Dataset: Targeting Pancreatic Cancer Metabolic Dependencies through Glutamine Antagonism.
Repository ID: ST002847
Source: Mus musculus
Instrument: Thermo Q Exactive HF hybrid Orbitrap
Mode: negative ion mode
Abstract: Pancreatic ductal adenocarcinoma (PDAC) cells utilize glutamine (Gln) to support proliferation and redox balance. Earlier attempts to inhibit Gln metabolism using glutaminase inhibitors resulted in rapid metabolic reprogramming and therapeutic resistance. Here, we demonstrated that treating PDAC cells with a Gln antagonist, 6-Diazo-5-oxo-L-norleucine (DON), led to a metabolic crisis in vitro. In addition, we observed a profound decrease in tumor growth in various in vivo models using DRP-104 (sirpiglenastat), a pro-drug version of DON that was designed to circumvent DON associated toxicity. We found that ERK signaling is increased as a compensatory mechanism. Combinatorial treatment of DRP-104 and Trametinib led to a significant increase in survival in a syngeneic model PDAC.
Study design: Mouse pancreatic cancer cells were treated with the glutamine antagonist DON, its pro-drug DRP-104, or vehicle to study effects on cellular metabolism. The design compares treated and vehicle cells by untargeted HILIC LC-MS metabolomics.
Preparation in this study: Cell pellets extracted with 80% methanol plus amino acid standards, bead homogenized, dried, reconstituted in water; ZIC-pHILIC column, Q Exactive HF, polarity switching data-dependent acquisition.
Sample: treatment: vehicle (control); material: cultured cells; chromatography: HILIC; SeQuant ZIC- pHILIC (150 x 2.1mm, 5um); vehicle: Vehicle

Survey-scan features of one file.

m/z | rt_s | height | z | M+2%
121.9776 | 155 | 5.1e4 | - | -
510.2904 | 155 | 5.0e4 | - | -
374.3749 | 155 | 4.8e4 | - | -
78.0958 | 155 | 4.1e4 | - | -
279.3165 | 155 | 3.9e4 | - | -
321.2097 | 155 | 3.6e4 | - | -
483.2711 | 155 | 3.5e4 | - | -
216.8777 | 155 | 3.4e4 | - | -
845.5711 | 155 | 3.1e4 | - | -
361.3104 | 155 | 2.8e4 | - | -
205.1588 | 157 | 1.7e5 | - | -
251.2009 | 157 | 1.5e5 | - | -
277.1834 | 157 | 1.3e5 | - | -
487.9758 | 157 | 1.3e5 | - | -
277.2168 | 157 | 1.2e5 | - | -
78.0996 | 157 | 9.0e4 | - | -
724.5260 | 157 | 6.3e4 | - | -
322.1649 | 157 | 6.1e4 | - | -
361.2947 | 157 | 6.0e4 | - | -
625.3337 | 157 | 5.6e4 | - | -
254.2721 | 157 | 5.5e4 | - | -
256.1985 | 157 | 5.3e4 | - | -
285.2426 | 157 | 5.1e4 | - | -
280.1374 | 157 | 5.0e4 | - | -
282.3658 | 157 | 4.9e4 | - | -
78.0420 | 157 | 4.2e4 | - | -
903.9631 | 157 | 4.1e4 | - | -
122.0274 | 157 | 3.3e4 | - | -
334.3108 | 157 | 3.1e4 | - | -
121.9275 | 157 | 2.8e4 | - | -
623.3187 | 159 | 1.7e5 | 1 | -
78.0633 | 159 | 1.6e5 | - | -
78.0744 | 159 | 1.4e5 | - | -
487.9673 | 159 | 1.1e5 | - | -
270.2514 | 159 | 1.0e5 | - | -
78.0859 | 159 | 1.0e5 | - | -
295.2271 | 159 | 8.3e4 | - | -
321.2426 | 159 | 8.0e4 | - | -
122.0137 | 159 | 7.8e4 | - | -
585.3393 | 159 | 7.4e4 | - | -
481.3115 | 159 | 7.0e4 | - | -
239.0662 | 159 | 6.9e4 | - | -
122.0380 | 159 | 6.6e4 | - | -
78.0530 | 159 | 6.5e4 | - | -
78.0619 | 159 | 6.2e4 | - | -
78.0841 | 159 | 5.9e4 | - | -
78.0905 | 159 | 5.6e4 | - | -
121.9669 | 159 | 5.4e4 | - | -
78.0734 | 159 | 5.3e4 | - | -
78.0973 | 159 | 5.1e4 | - | -
152.9944 | 159 | 5.0e4 | - | -
121.9484 | 159 | 4.9e4 | - | -
481.2557 | 159 | 4.8e4 | - | -
180.0327 | 159 | 4.7e4 | - | -
291.1592 | 159 | 4.4e4 | - | -
78.0927 | 159 | 3.8e4 | - | -
93.8241 | 159 | 3.0e4 | - | -
293.0837 | 161 | 1.6e5 | - | -
295.1541 | 161 | 1.1e5 | - | -
213.1851 | 161 | 1.0e5 | - | -
209.1539 | 161 | 9.2e4 | - | -
319.1539 | 161 | 8.8e4 | - | -
121.9998 | 161 | 8.7e4 | - | -
742.5365 | 161 | 8.4e4 | - | -
122.0052 | 161 | 7.7e4 | - | -
270.2066 | 161 | 6.9e4 | - | -
78.0790 | 161 | 6.9e4 | - | -
239.1280 | 161 | 6.6e4 | - | -
78.0627 | 161 | 6.4e4 | - | -
91.0387 | 161 | 6.4e4 | - | -
122.0106 | 161 | 6.3e4 | - | -
235.1695 | 161 | 6.2e4 | - | -
78.0981 | 161 | 6.1e4 | - | -
323.2583 | 161 | 5.2e4 | - | -
122.0224 | 161 | 5.1e4 | - | -
325.1653 | 161 | 4.9e4 | - | -
585.3040 | 161 | 4.2e4 | - | -
78.0596 | 161 | 4.1e4 | - | -
335.2228 | 161 | 3.8e4 | - | -
316.0247 | 161 | 3.3e4 | - | -
93.8265 | 161 | 3.2e4 | - | -
583.3231 | 163 | 1.6e5 | - | -
249.0771 | 163 | 1.2e5 | - | -
287.2581 | 163 | 9.1e4 | - | -
671.4634 | 163 | 8.2e4 | - | -
437.2662 | 163 | 7.0e4 | - | -
239.2009 | 163 | 7.0e4 | - | -
125.8983 | 163 | 6.9e4 | - | -
822.5741 | 163 | 6.6e4 | - | -
78.0534 | 163 | 6.4e4 | - | -
766.5186 | 163 | 5.8e4 | - | -
78.0816 | 163 | 5.6e4 | - | -
207.1382 | 163 | 5.6e4 | - | -
195.1382 | 163 | 5.1e4 | - | -
585.3586 | 163 | 4.7e4 | - | -
78.9578 | 163 | 4.2e4 | - | -
285.2067 | 163 | 3.9e4 | - | -
301.2743 | 163 | 3.1e4 | - | -
293.2655 | 165 | 1.7e5 | - | -
279.1958 | 165 | 1.5e5 | - | -
